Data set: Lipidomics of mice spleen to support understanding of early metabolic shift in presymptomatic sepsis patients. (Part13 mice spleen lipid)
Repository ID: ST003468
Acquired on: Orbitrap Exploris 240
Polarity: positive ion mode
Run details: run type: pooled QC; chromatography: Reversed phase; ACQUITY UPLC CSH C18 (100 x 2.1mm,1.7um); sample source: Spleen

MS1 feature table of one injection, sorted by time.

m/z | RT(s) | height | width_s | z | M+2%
690.533 | 130 | 2.8e6 | 7 | - | -
797.475 | 130 | 8.5e5 | 5 | 1 | -
669.156 | 130 | 6.4e5 | 5 | - | -
415.237 | 131 | 4.8e6 | 5 | 1 | -
515.396 | 131 | 3.5e6 | 3 | 2 | -
707.503 | 131 | 3.2e6 | 5 | 1 | 13
713.511 | 131 | 2.8e6 | 3 | 1 | 8
313.274 | 131 | 2.0e6 | 5 | 1 | -
429.089 | 131 | 1.9e6 | 5 | 1 | 26
683.543 | 131 | 1.5e6 | 3 | 1 | -
685.520 | 131 | 1.4e6 | 5 | 1 | -
331.284 | 131 | 1.3e6 | 5 | 1 | -
714.473 | 131 | 1.3e6 | 5 | 1 | 13
735.485 | 131 | 1.2e6 | 5 | 1 | 39
1037.772 | 131 | 9.1e5 | 3 | 1 | -
762.504 | 131 | 8.7e5 | 3 | 1 | -
706.507 | 131 | 7.8e5 | 6 | - | -
729.536 | 131 | 5.9e5 | 5 | 1 | 26
704.585 | 131 | 5.7e5 | 5 | 1 | -
769.471 | 131 | 5.3e5 | 4 | 1 | -
399.259 | 131 | 5.0e5 | 5 | 1 | -
712.515 | 131 | 4.9e5 | 3 | - | -
369.240 | 131 | 4.6e5 | 3 | - | -
447.099 | 132 | 5.7e6 | 5 | 1 | 22
373.081 | 132 | 1.2e6 | 8 | 1 | -
241.074 | 132 | 1.0e6 | 4 | - | -
670.156 | 132 | 4.7e5 | 5 | - | -
630.174 | 132 | 6.9e5 | 5 | 1 | -
632.151 | 132 | 5.6e5 | 6 | 1 | -
371.240 | 132 | 4.8e5 | 5 | 1 | -
533.280 | 133 | 7.0e5 | 5 | 1 | -
600.115 | 133 | 6.6e5 | 4 | 1 | -
597.116 | 134 | 3.3e6 | 4 | 1 | -
615.143 | 134 | 3.0e6 | 5 | - | -
616.142 | 134 | 2.2e6 | 4 | - | -
228.196 | 134 | 2.8e6 | 4 | 1 | -
408.308 | 134 | 2.1e6 | 4 | 1 | -
742.637 | 134 | 1.1e6 | 5 | - | -
250.178 | 134 | 8.0e5 | 4 | - | -
642.174 | 134 | 5.1e5 | 5 | 1 | -
424.283 | 134 | 5.1e5 | 4 | - | -
448.185 | 135 | 5.6e6 | 4 | 1 | 21
476.216 | 135 | 5.0e6 | 4 | 1 | 20
505.087 | 135 | 3.0e6 | 6 | 1 | 27
431.384 | 135 | 2.5e6 | 3 | 1 | -
375.095 | 135 | 2.1e6 | 5 | 1 | -
445.400 | 135 | 1.2e6 | 3 | 1 | -
431.159 | 135 | 9.7e5 | 5 | 1 | 26
490.232 | 135 | 5.6e5 | 5 | - | -
469.114 | 135 | 5.1e5 | 3 | - | -
211.169 | 135 | 5.0e5 | 4 | - | -
581.105 | 135 | 4.3e5 | 5 | - | -
459.416 | 136 | 2.2e6 | 4 | 1 | -
732.188 | 136 | 7.7e5 | 4 | 1 | 52
711.070 | 136 | 6.7e5 | 4 | 1 | 39
746.203 | 136 | 4.8e5 | 5 | 1 | 51
595.137 | 136 | 4.5e5 | 5 | - | -
695.096 | 136 | 4.4e5 | 3 | 1 | 49
718.172 | 137 | 1.8e6 | 5 | 1 | 52
658.206 | 137 | 4.3e5 | 5 | 1 | -
568.155 | 138 | 4.5e6 | 5 | 1 | 33
561.053 | 138 | 1.7e6 | 5 | 1 | 31
582.172 | 138 | 1.2e6 | 5 | 1 | 17
545.079 | 138 | 1.1e6 | 5 | 1 | -
224.128 | 138 | 9.0e5 | 42 | - | -
489.055 | 138 | 4.7e5 | 7 | 1 | 48
521.117 | 138 | 5.5e5 | 4 | 1 | -
445.120 | 139 | 3.0e6 | 5 | 1 | 22
494.173 | 139 | 1.0e6 | 4 | 1 | 30
477.146 | 139 | 5.0e5 | 4 | 1 | 21
874.483 | 141 | 6.8e5 | 5 | 1 | 40
424.415 | 142 | 1.2e6 | 5 | 1 | -
466.329 | 142 | 9.5e5 | 5 | 1 | -
415.037 | 142 | 5.4e5 | 8 | 1 | 29
463.131 | 142 | 3.1e6 | 5 | 1 | 24
480.157 | 142 | 2.7e6 | 5 | 1 | 27
547.083 | 142 | 1.5e6 | 5 | 1 | 25
687.166 | 142 | 6.4e5 | 5 | 1 | 44
670.157 | 142 | 4.3e5 | 5 | 1 | 24
704.193 | 143 | 3.7e6 | 5 | 1 | 49
760.255 | 143 | 6.4e5 | 5 | 1 | 54
732.225 | 143 | 5.2e5 | 5 | 1 | 50
466.425 | 143 | 7.4e5 | 4 | 1 | 6
669.156 | 143 | 5.6e5 | 6 | - | -
597.116 | 144 | 3.7e6 | 5 | 1 | 38
579.105 | 144 | 1.7e6 | 6 | 1 | 37
718.172 | 145 | 1.1e6 | 4 | 1 | 50
746.203 | 145 | 6.7e5 | 4 | 1 | 50
596.223 | 146 | 3.3e6 | 5 | 1 | 32
299.062 | 146 | 2.1e6 | 5 | - | -
357.049 | 146 | 1.5e6 | 4 | 1 | 18
540.148 | 146 | 9.0e5 | 4 | 1 | 15
489.146 | 146 | 6.6e5 | 4 | 1 | 25
359.028 | 146 | 6.5e5 | 4 | 1 | 18
281.051 | 146 | 6.1e5 | 6 | 1 | 13
610.239 | 146 | 5.8e5 | 5 | 1 | 46
433.084 | 146 | 5.7e5 | 4 | 1 | -
241.074 | 146 | 5.4e5 | 4 | - | -
559.131 | 147 | 4.0e6 | 4 | 1 | 35
575.105 | 147 | 3.0e6 | 4 | 1 | 38
459.416 | 147 | 2.1e6 | 4 | 1 | -
297.082 | 147 | 2.1e6 | 7 | - | -
445.400 | 147 | 6.9e5 | 4 | 1 | -
244.191 | 147 | 5.8e5 | 4 | 1 | -
568.192 | 147 | 5.5e5 | 5 | 1 | 40
298.082 | 147 | 4.8e5 | 6 | - | -
250.178 | 147 | 4.5e5 | 5 | - | -
431.384 | 147 | 1.9e6 | 4 | 1 | -
228.196 | 147 | 1.9e6 | 4 | 1 | -
484.436 | 148 | 8.6e5 | 4 | 1 | -
704.193 | 151 | 2.0e6 | 6 | 1 | 49
405.245 | 152 | 6.0e5 | 4 | - | -
597.116 | 153 | 2.8e6 | 5 | 1 | 40
614.143 | 154 | 3.9e6 | 5 | 1 | 41
642.174 | 154 | 6.9e5 | 6 | 1 | 43
447.099 | 157 | 6.0e6 | 5 | 1 | 25
469.081 | 157 | 5.0e6 | 5 | 1 | 25
429.089 | 157 | 4.2e6 | 5 | 1 | 24
464.126 | 157 | 3.0e6 | 5 | 1 | 25
485.055 | 157 | 1.5e6 | 5 | 1 | 32
547.402 | 157 | 6.6e5 | 4 | 1 | 11
431.068 | 157 | 6.0e5 | 8 | 1 | -
461.115 | 159 | 5.4e5 | 5 | 1 | 22
340.394 | 159 | 4.6e5 | 5 | 1 | -
519.139 | 160 | 2.7e6 | 5 | 1 | 30
410.399 | 161 | 1.9e6 | 4 | 1 | 4
690.140 | 161 | 1.4e6 | 5 | 1 | 48
530.376 | 165 | 8.0e5 | 5 | 1 | 9
297.279 | 165 | 6.4e5 | 4 | 1 | -
457.287 | 165 | 4.3e5 | 5 | 1 | -
614.179 | 165 | 5.3e5 | 5 | 1 | 39
357.049 | 168 | 4.3e5 | 5 | 1 | 19
519.139 | 169 | 2.7e6 | 6 | 1 | 34
582.207 | 169 | 1.9e6 | 7 | 1 | 35
559.132 | 169 | 1.0e6 | 5 | 1 | 35
575.105 | 169 | 9.2e5 | 5 | 1 | 35
614.143 | 172 | 1.4e6 | 4 | 1 | -
704.193 | 172 | 1.1e6 | 5 | - | -
706.192 | 172 | 5.7e5 | 4 | - | -
764.159 | 173 | 6.5e5 | 3 | - | -
673.241 | 174 | 3.8e6 | 9 | - | -
655.207 | 175 | 4.1e6 | 6 | - | -
226.042 | 175 | 3.1e6 | 5 | - | -
359.029 | 176 | 6.3e6 | 5 | - | -
660.223 | 176 | 6.3e6 | 8 | - | -
430.089 | 176 | 6.0e6 | 5 | - | -
577.126 | 176 | 4.7e6 | 6 | - | -
315.093 | 176 | 3.7e6 | 6 | - | -
227.450 | 176 | 3.2e6 | 6 | - | -
686.255 | 176 | 3.1e6 | 7 | - | -
227.022 | 176 | 5.8e6 | 6 | - | -
268.978 | 176 | 5.2e6 | 6 | - | -
248.059 | 176 | 4.0e6 | 6 | - | -
375.096 | 176 | 3.7e6 | 6 | - | -
449.115 | 176 | 3.4e6 | 3 | - | -
308.026 | 176 | 3.1e6 | 6 | - | -
281.052 | 177 | 3.7e6 | 5 | - | -
672.204 | 177 | 2.3e6 | 5 | - | -
652.124 | 178 | 4.4e6 | 8 | 1 | -
685.258 | 178 | 3.8e6 | 8 | - | -
207.033 | 178 | 3.1e6 | 8 | - | -
764.158 | 182 | 2.1e6 | 5 | 1 | -
312.362 | 182 | 1.5e6 | 3 | - | -
671.210 | 182 | 6.2e5 | 3 | - | -
747.592 | 182 | 3.4e6 | 3 | 1 | -
579.106 | 182 | 2.0e6 | 4 | 1 | 46
443.268 | 182 | 1.2e6 | 3 | - | -
588.418 | 183 | 2.3e6 | 4 | 1 | -
515.329 | 183 | 1.9e6 | 3 | 1 | -
704.191 | 183 | 1.4e6 | 3 | 1 | 44
760.256 | 183 | 9.9e5 | 4 | 1 | 60
616.140 | 184 | 5.7e6 | 5 | 1 | 18
642.174 | 184 | 1.2e6 | 5 | - | -
656.196 | 184 | 6.5e5 | 6 | - | -
385.117 | 184 | 5.7e5 | 3 | - | -
732.224 | 184 | 5.4e5 | 4 | - | -
659.482 | 184 | 6.6e5 | 5 | 2 | -
371.240 | 184 | 6.4e5 | 3 | - | -
671.135 | 186 | 3.5e6 | 4 | - | -
778.212 | 186 | 1.3e6 | 5 | 1 | 47
744.225 | 186 | 8.8e5 | 3 | 1 | 37
688.161 | 186 | 4.6e6 | 5 | 1 | 56
672.135 | 186 | 2.6e6 | 3 | 1 | 31
582.207 | 186 | 1.1e6 | 5 | - | -
653.124 | 186 | 1.0e6 | 6 | 1 | 47
637.467 | 186 | 7.5e5 | 4 | 2 | -
583.208 | 186 | 7.1e5 | 4 | - | -
716.193 | 186 | 6.6e5 | 3 | 1 | -
559.131 | 187 | 8.9e5 | 4 | 1 | -
575.105 | 187 | 5.8e5 | 3 | - | -
792.191 | 187 | 1.0e6 | 3 | 1 | 72
820.221 | 187 | 7.9e5 | 2 | 1 | 56
615.456 | 187 | 6.3e5 | 3 | 2 | -
764.159 | 188 | 4.5e6 | 4 | 1 | 50
770.668 | 188 | 1.2e6 | 3 | - | -
729.122 | 188 | 6.1e5 | 4 | - | -
730.123 | 188 | 5.1e5 | 4 | - | -
731.121 | 188 | 4.8e5 | 4 | 1 | -
995.491 | 188 | 4.7e5 | 2 | 1 | -
999.446 | 188 | 4.5e5 | 3 | - | -
443.268 | 189 | 3.4e6 | 5 | - | -
769.574 | 189 | 2.6e6 | 4 | 1 | 14
741.580 | 189 | 1.3e6 | 5 | 1 | -
768.578 | 189 | 7.6e5 | 4 | - | -
371.241 | 189 | 6.7e5 | 6 | - | -
760.647 | 189 | 6.5e5 | 5 | - | -
370.368 | 189 | 4.7e5 | 4 | - | -
739.606 | 190 | 6.3e6 | 3 | 1 | -
557.443 | 190 | 3.9e6 | 3 | 2 | -
741.641 | 190 | 3.4e6 | 4 | - | -
763.566 | 190 | 3.1e6 | 5 | 1 | 13
746.595 | 190 | 2.9e6 | 5 | - | -
359.316 | 190 | 2.8e6 | 3 | 1 | -
341.305 | 190 | 2.1e6 | 4 | 1 | -
770.535 | 190 | 1.8e6 | 4 | 1 | -
736.597 | 190 | 1.8e6 | 3 | 2 | -
791.547 | 190 | 1.5e6 | 4 | 1 | 47
840.158 | 190 | 1.4e6 | 4 | 1 | 76
397.272 | 190 | 1.2e6 | 3 | 1 | -
818.566 | 190 | 1.2e6 | 4 | 1 | -
785.599 | 190 | 8.0e5 | 4 | 1 | 44
762.569 | 190 | 6.8e5 | 5 | - | -
1121.866 | 190 | 5.7e5 | 3 | 1 | -
376.342 | 190 | 5.0e5 | 3 | - | -
427.290 | 190 | 5.0e5 | 5 | 1 | -
503.328 | 190 | 4.8e5 | 3 | - | -
453.254 | 190 | 4.6e5 | 5 | - | -
511.256 | 191 | 8.2e5 | 7 | - | -
853.538 | 191 | 7.8e5 | 5 | 1 | -
593.443 | 191 | 5.0e5 | 4 | 2 | -
373.081 | 191 | 1.5e6 | 7 | 1 | 16
357.049 | 191 | 1.5e6 | 5 | 1 | 21
706.170 | 191 | 1.2e6 | 3 | 1 | 40
444.272 | 191 | 8.5e5 | 6 | - | -
718.172 | 192 | 5.8e5 | 3 | - | -
642.174 | 193 | 3.3e6 | 3 | 1 | 46
597.116 | 193 | 3.2e6 | 4 | - | -
598.117 | 193 | 2.4e6 | 3 | - | -
579.105 | 193 | 2.3e6 | 7 | 1 | 39
658.225 | 193 | 2.2e6 | 2 | - | -
599.114 | 193 | 1.8e6 | 3 | 1 | -
798.699 | 193 | 1.3e6 | 6 | 1 | -
672.243 | 193 | 9.0e5 | 3 | - | -
656.190 | 193 | 1.3e6 | 4 | 1 | -
684.258 | 193 | 8.5e5 | 3 | - | -
571.429 | 193 | 5.3e5 | 5 | - | -
564.251 | 194 | 3.0e6 | 3 | 1 | 28
543.133 | 194 | 1.3e6 | 3 | - | -
281.053 | 194 | 1.1e6 | 5 | - | -
536.220 | 194 | 9.9e5 | 3 | - | -
527.159 | 194 | 5.0e5 | 3 | - | -
359.028 | 195 | 2.7e6 | 4 | 1 | 15
636.129 | 195 | 2.6e6 | 3 | 1 | 20
672.218 | 195 | 2.0e6 | 3 | 1 | 46
203.086 | 195 | 1.9e6 | 3 | - | -
341.018 | 195 | 5.6e5 | 4 | - | -
854.210 | 195 | 4.8e5 | 8 | - | -
207.034 | 195 | 4.7e5 | 4 | - | -
658.202 | 195 | 4.2e6 | 3 | 1 | 42
635.129 | 195 | 3.3e6 | 3 | - | -
686.235 | 195 | 2.6e6 | 4 | 1 | 44
523.096 | 195 | 2.1e6 | 4 | 1 | 35
651.101 | 195 | 1.8e6 | 3 | 1 | 40
403.278 | 195 | 4.7e5 | 3 | - | -
537.149 | 196 | 3.2e6 | 5 | - | -
391.284 | 196 | 2.5e6 | 3 | - | -
595.133 | 196 | 2.2e6 | 3 | 1 | 29
464.374 | 196 | 2.1e6 | 3 | 1 | -
539.146 | 196 | 1.2e6 | 5 | - | -
413.266 | 196 | 9.1e5 | 4 | - | -
580.194 | 196 | 5.4e5 | 4 | - | -
549.416 | 196 | 5.4e5 | 5 | 2 | -
582.207 | 197 | 3.5e6 | 5 | 1 | 32
415.037 | 197 | 3.4e6 | 4 | 1 | 21
559.131 | 197 | 2.6e6 | 5 | 1 | 37
575.105 | 197 | 2.5e6 | 5 | 1 | 45
597.223 | 197 | 1.2e6 | 6 | 1 | 22
621.101 | 197 | 8.9e5 | 5 | 1 | -
976.533 | 197 | 7.3e5 | 4 | 1 | -
536.165 | 197 | 6.5e5 | 6 | - | -
579.196 | 197 | 6.4e5 | 3 | - | -
360.362 | 197 | 6.3e5 | 42 | - | -
507.103 | 197 | 6.2e6 | 4 | 1 | 32
596.223 | 197 | 1.9e6 | 6 | - | -
505.085 | 197 | 1.6e6 | 4 | 1 | -
834.274 | 197 | 6.1e5 | 6 | - | -
835.274 | 197 | 5.6e5 | 6 | - | -
808.242 | 197 | 4.9e5 | 3 | - | -
431.068 | 198 | 2.6e6 | 5 | 1 | 26
642.210 | 198 | 1.2e6 | 4 | 1 | 44
241.074 | 198 | 9.3e5 | 4 | - | -
552.161 | 198 | 7.9e5 | 3 | 1 | -
806.243 | 198 | 5.4e5 | 6 | - | -
807.244 | 198 | 5.0e5 | 3 | - | -
224.063 | 198 | 4.9e5 | 6 | - | -
527.403 | 198 | 4.3e5 | 3 | - | -
489.056 | 198 | 4.3e5 | 10 | 1 | -
670.242 | 199 | 3.9e6 | 5 | 1 | 37
633.150 | 199 | 3.1e6 | 4 | 1 | 43
649.124 | 199 | 2.6e6 | 5 | 1 | 56
684.257 | 199 | 2.2e6 | 3 | 1 | 36
764.159 | 199 | 1.6e6 | 5 | - | -
765.160 | 199 | 1.3e6 | 4 | - | -
766.158 | 199 | 1.0e6 | 4 | 1 | 27
653.125 | 199 | 8.1e5 | 10 | 1 | -
688.162 | 199 | 3.5e6 | 7 | - | -
690.162 | 199 | 1.6e6 | 5 | 1 | -
671.135 | 199 | 6.6e5 | 4 | 1 | -
444.405 | 200 | 6.3e6 | 4 | 1 | 6
416.373 | 200 | 5.6e6 | 4 | 1 | 4
259.190 | 200 | 4.8e6 | 3 | 1 | -
430.389 | 200 | 3.3e6 | 4 | 1 | 4
409.272 | 200 | 2.6e6 | 4 | 1 | 7
241.180 | 200 | 9.8e5 | 4 | 1 | -
763.606 | 200 | 8.7e5 | 3 | 1 | -
388.342 | 200 | 7.4e5 | 3 | - | -
840.158 | 201 | 2.2e6 | 5 | 1 | 66
896.220 | 201 | 7.9e5 | 5 | - | -
897.221 | 201 | 7.9e5 | 4 | 1 | 39
868.189 | 201 | 5.3e5 | 5 | 1 | 69
690.142 | 202 | 1.3e6 | 3 | - | -
691.138 | 202 | 1.1e6 | 3 | - | -
692.138 | 202 | 7.7e5 | 3 | 1 | 18
588.447 | 202 | 5.9e5 | 3 | 1 | -
838.178 | 202 | 4.4e5 | 10 | - | -
525.130 | 204 | 6.0e5 | 3 | - | -
778.212 | 204 | 4.2e6 | 5 | 1 | 58
452.446 | 204 | 9.4e5 | 4 | 1 | -
613.144 | 204 | 8.5e5 | 3 | - | -
526.127 | 204 | 5.2e5 | 3 | - | -
582.171 | 205 | 4.2e5 | 7 | 1 | 35
483.134 | 206 | 4.5e5 | 4 | - | -
298.082 | 206 | 2.5e6 | 3 | - | -
506.209 | 206 | 2.2e6 | 3 | 1 | 25
482.173 | 206 | 1.7e6 | 3 | 1 | -
299.078 | 206 | 1.5e6 | 4 | 1 | -
239.095 | 206 | 1.4e6 | 3 | - | -
221.084 | 206 | 1.2e6 | 5 | - | -
499.107 | 206 | 1.2e6 | 4 | 1 | 39
642.209 | 206 | 9.3e5 | 3 | 1 | -
375.095 | 206 | 8.3e5 | 4 | 1 | -
340.285 | 206 | 5.2e5 | 3 | - | -
670.242 | 207 | 5.5e6 | 4 | 1 | -
299.062 | 207 | 5.4e6 | 4 | 1 | 14
684.257 | 207 | 4.5e6 | 3 | 1 | -
633.148 | 207 | 4.0e6 | 3 | 1 | -
649.124 | 207 | 3.5e6 | 4 | 1 | 26
461.151 | 207 | 3.0e6 | 3 | 1 | 23
281.051 | 207 | 1.8e6 | 4 | 1 | 15
415.037 | 207 | 1.2e6 | 5 | 1 | -
362.298 | 208 | 6.2e6 | 4 | 2 | -
429.089 | 208 | 5.4e6 | 3 | 1 | 24
202.078 | 208 | 3.5e6 | 5 | 1 | -
503.107 | 208 | 2.9e6 | 3 | 1 | 29
447.099 | 208 | 2.4e6 | 4 | 1 | 32
203.086 | 208 | 7.5e5 | 5 | - | -
651.102 | 208 | 5.9e6 | 3 | 1 | 57
686.234 | 208 | 2.6e6 | 3 | 1 | 49
523.096 | 208 | 2.6e6 | 3 | 1 | 34
638.128 | 208 | 1.6e6 | 4 | 1 | -
579.105 | 208 | 1.5e6 | 3 | 1 | 29
563.075 | 208 | 1.3e6 | 4 | 1 | 39
640.231 | 208 | 1.2e6 | 4 | - | -
475.003 | 208 | 8.7e5 | 3 | 1 | -
566.176 | 208 | 8.2e5 | 4 | 1 | 23
641.232 | 208 | 8.2e5 | 3 | - | -
644.188 | 208 | 7.8e5 | 3 | 1 | 39
672.218 | 209 | 4.8e6 | 5 | 1 | 57
697.099 | 209 | 6.5e5 | 4 | 1 | -
688.162 | 210 | 1.5e6 | 5 | - | -
690.162 | 210 | 7.1e5 | 3 | - | -
674.286 | 210 | 4.7e5 | 4 | - | -
671.135 | 210 | 9.0e5 | 5 | 1 | 54
716.193 | 211 | 1.1e6 | 3 | 1 | -
806.244 | 211 | 8.2e5 | 5 | 1 | 63
512.467 | 211 | 5.8e5 | 4 | 1 | -
653.127 | 212 | 6.6e5 | 5 | 1 | 45
690.140 | 212 | 3.6e6 | 3 | 1 | 49
746.204 | 212 | 6.6e5 | 3 | 1 | 49
718.169 | 212 | 5.3e5 | 3 | 1 | 44
558.406 | 212 | 5.2e5 | 3 | - | -
834.275 | 212 | 4.6e5 | 7 | - | -
896.220 | 213 | 4.7e5 | 3 | 1 | -
518.376 | 214 | 4.9e5 | 3 | - | -
546.407 | 214 | 2.5e6 | 4 | 1 | -
473.318 | 214 | 1.3e6 | 3 | - | -
584.451 | 214 | 7.2e5 | 3 | - | -
559.074 | 215 | 4.7e6 | 3 | - | -
560.074 | 215 | 2.8e6 | 3 | - | -
225.043 | 215 | 2.3e6 | 5 | - | -
561.072 | 215 | 1.8e6 | 3 | 1 | 22
543.100 | 215 | 1.4e6 | 4 | - | -
539.101 | 215 | 1.1e6 | 3 | - | -
227.022 | 215 | 8.4e5 | 4 | - | -
544.101 | 215 | 8.0e5 | 3 | - | -
489.055 | 215 | 5.3e5 | 4 | - | -
805.140 | 215 | 4.5e5 | 5 | - | -
640.231 | 215 | 4.4e5 | 4 | - | -
297.082 | 215 | 5.3e6 | 5 | 1 | 13
503.107 | 215 | 4.8e6 | 3 | 1 | 29
